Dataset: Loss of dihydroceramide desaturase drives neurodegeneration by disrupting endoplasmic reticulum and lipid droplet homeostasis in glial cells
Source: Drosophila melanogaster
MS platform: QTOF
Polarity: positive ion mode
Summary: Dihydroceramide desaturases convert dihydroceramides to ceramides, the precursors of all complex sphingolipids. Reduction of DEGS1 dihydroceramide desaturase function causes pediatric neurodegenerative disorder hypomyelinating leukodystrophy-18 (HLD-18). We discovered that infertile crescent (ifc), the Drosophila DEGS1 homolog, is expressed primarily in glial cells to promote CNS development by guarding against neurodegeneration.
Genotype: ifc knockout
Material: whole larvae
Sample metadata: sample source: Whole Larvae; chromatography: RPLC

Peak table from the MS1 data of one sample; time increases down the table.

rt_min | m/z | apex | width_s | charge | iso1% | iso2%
14.62 | 879.461 | 1.4e3 | 11 | 1 | 58 | -
14.62 | 797.505 | 1.4e3 | 11 | - | - | -
14.63 | 776.231 | 5.5e3 | 5 | 1 | 68 | 54
14.63 | 788.543 | 4.1e3 | 6 | 1 | 44 | -
14.65 | 529.386 | 6.7e3 | 5 | 1 | 38 | -
14.65 | 545.361 | 4.6e3 | 5 | 1 | 41 | 19
14.65 | 441.298 | 2.7e3 | 6 | 1 | 38 | -
14.65 | 425.215 | 1.6e3 | 5 | - | - | -
14.65 | 793.498 | 1.6e3 | 6 | - | - | -
14.65 | 142.159 | 1.4e3 | 9 | - | - | -
14.65 | 242.918 | 1.3e3 | 6 | - | - | -
14.65 | 274.155 | 1.3e3 | 4 | - | - | -
14.65 | 160.181 | 1.6e3 | 4 | - | - | -
14.65 | 201.103 | 1.4e3 | 7 | - | - | -
14.65 | 52.005 | 1.4e3 | 7 | - | - | -
14.65 | 318.243 | 1.3e3 | 7 | - | - | -
14.65 | 504.353 | 1.2e3 | 7 | - | - | -
14.66 | 533.360 | 2.7e3 | 4 | 1 | 47 | -
14.66 | 220.935 | 2.2e3 | 6 | - | - | -
14.66 | 317.241 | 2.0e3 | 5 | - | - | -
14.66 | 520.436 | 1.6e3 | 7 | 1 | 42 | -
14.66 | 198.953 | 1.3e3 | 7 | - | - | -
14.66 | 103.956 | 1.3e3 | 7 | - | - | -
14.67 | 239.225 | 4.2e3 | 5 | 1 | 23 | 40
14.67 | 451.413 | 2.2e3 | 4 | - | - | -
14.67 | 452.410 | 1.4e3 | 3 | - | - | -
14.68 | 517.386 | 4.4e3 | 4 | 1 | 32 | -
14.68 | 88.088 | 2.9e3 | 7 | - | - | -
14.68 | 225.209 | 2.1e3 | 5 | - | - | -
14.68 | 429.430 | 1.8e3 | 19 | 1 | 44 | -
14.68 | 512.429 | 1.7e3 | 10 | 1 | 51 | -
14.69 | 494.565 | 1.3e3 | 7 | - | - | -
14.70 | 739.513 | 5.4e3 | 3 | 2 | 112 | -
14.70 | 940.507 | 2.3e3 | 4 | 1 | 49 | -
14.70 | 813.483 | 2.1e3 | 3 | - | - | -
14.70 | 956.481 | 1.7e3 | 3 | 1 | 46 | -
14.70 | 447.347 | 1.3e3 | 23 | - | - | -
14.71 | 810.480 | 7.9e3 | 3 | - | - | -
14.71 | 888.494 | 7.8e3 | 3 | 1 | 46 | 13
14.71 | 1104.279 | 3.5e3 | 4 | 2 | 124 | -
14.71 | 836.481 | 2.5e3 | 14 | - | - | -
14.71 | 1456.034 | 2.2e3 | 3 | 1 | 115 | 86
14.71 | 729.023 | 1.9e3 | 5 | - | - | -
14.71 | 904.467 | 1.5e3 | 3 | 1 | 75 | -
14.71 | 972.448 | 1.3e3 | 3 | 1 | 51 | -
14.72 | 950.464 | 3.4e3 | 5 | 1 | 53 | 21
14.72 | 853.474 | 2.4e3 | 4 | - | - | -
14.72 | 872.470 | 2.3e3 | 15 | 1 | 60 | -
14.72 | 761.009 | 2.1e3 | 10 | - | - | -
14.72 | 882.477 | 1.7e3 | 3 | - | - | -
14.72 | 851.994 | 1.6e3 | 2 | - | - | -
14.72 | 934.484 | 1.5e3 | 3 | - | - | -
14.72 | 775.575 | 1.4e3 | 3 | - | - | -
14.72 | 817.498 | 1.3e3 | 2 | - | - | -
14.73 | 928.483 | 5.8e3 | 15 | 1 | 49 | -
14.73 | 1185.270 | 1.6e3 | 3 | 1 | 94 | -
14.73 | 1469.042 | 1.3e3 | 2 | 2 | 132 | -
14.73 | 1159.772 | 1.3e3 | 12 | 2 | 153 | -
14.73 | 866.498 | 1.2e3 | 4 | - | - | -
14.74 | 1151.279 | 2.6e3 | 11 | 2 | 133 | -
14.74 | 1458.548 | 2.1e3 | 6 | 2 | 91 | -
14.74 | 1146.767 | 2.1e3 | 11 | 2 | 97 | -
14.74 | 1525.038 | 1.7e3 | 8 | - | - | -
14.74 | 815.494 | 1.6e3 | 15 | - | - | -
14.74 | 1177.758 | 1.3e3 | 3 | - | - | -
14.74 | 1182.766 | 1.3e3 | 3 | - | - | -
14.75 | 1434.051 | 5.3e3 | 6 | 1 | 88 | 40
14.75 | 1119.292 | 4.2e3 | 10 | - | - | -
14.75 | 1141.786 | 2.8e3 | 9 | - | - | -
14.75 | 1125.775 | 1.9e3 | 9 | 2 | 89 | -
14.75 | 1550.539 | 1.5e3 | 10 | 2 | 115 | -
14.75 | 1140.283 | 3.2e3 | 10 | 2 | 159 | -
14.75 | 750.518 | 2.5e3 | 9 | - | - | -
14.75 | 1114.277 | 2.2e3 | 7 | 2 | 126 | -
14.75 | 1516.545 | 2.0e3 | 8 | - | - | -
14.75 | 1511.534 | 1.8e3 | 7 | 2 | 100 | -
14.75 | 1480.044 | 1.7e3 | 7 | - | - | -
14.75 | 784.508 | 1.4e3 | 11 | - | - | -
14.76 | 636.460 | 6.2e3 | 7 | 1 | 46 | -
14.76 | 814.489 | 3.2e3 | 14 | - | - | -
14.76 | 1148.271 | 2.1e3 | 11 | 1 | 104 | -
14.76 | 1517.046 | 1.8e3 | 7 | - | - | -
14.76 | 1157.265 | 1.4e3 | 10 | - | - | -
14.77 | 749.513 | 4.3e3 | 8 | 2 | 87 | -
14.77 | 743.033 | 4.0e3 | 9 | - | - | -
14.77 | 125.000 | 1.8e3 | 9 | - | - | -
14.77 | 1550.035 | 1.5e3 | 10 | - | - | -
14.77 | 1498.025 | 1.3e3 | 12 | 1 | 107 | -
14.78 | 1106.292 | 6.1e3 | 8 | 2 | 144 | -
14.78 | 1141.285 | 4.3e3 | 9 | 1 | 32 | -
14.78 | 798.512 | 2.6e3 | 13 | - | - | -
14.78 | 384.747 | 2.0e3 | 8 | - | - | -
14.78 | 1525.542 | 1.2e3 | 5 | - | - | -
14.79 | 1479.544 | 2.4e3 | 6 | - | - | -
14.79 | 1539.044 | 2.0e3 | 5 | 1 | 121 | 73
14.79 | 1561.027 | 1.7e3 | 6 | - | - | -
14.79 | 775.518 | 1.5e3 | 12 | 2 | 109 | -
14.79 | 1583.012 | 1.4e3 | 7 | 1 | 96 | -
14.79 | 1532.531 | 1.3e3 | 3 | 2 | 165 | -
14.80 | 184.073 | 7.4e3 | 10 | - | - | -
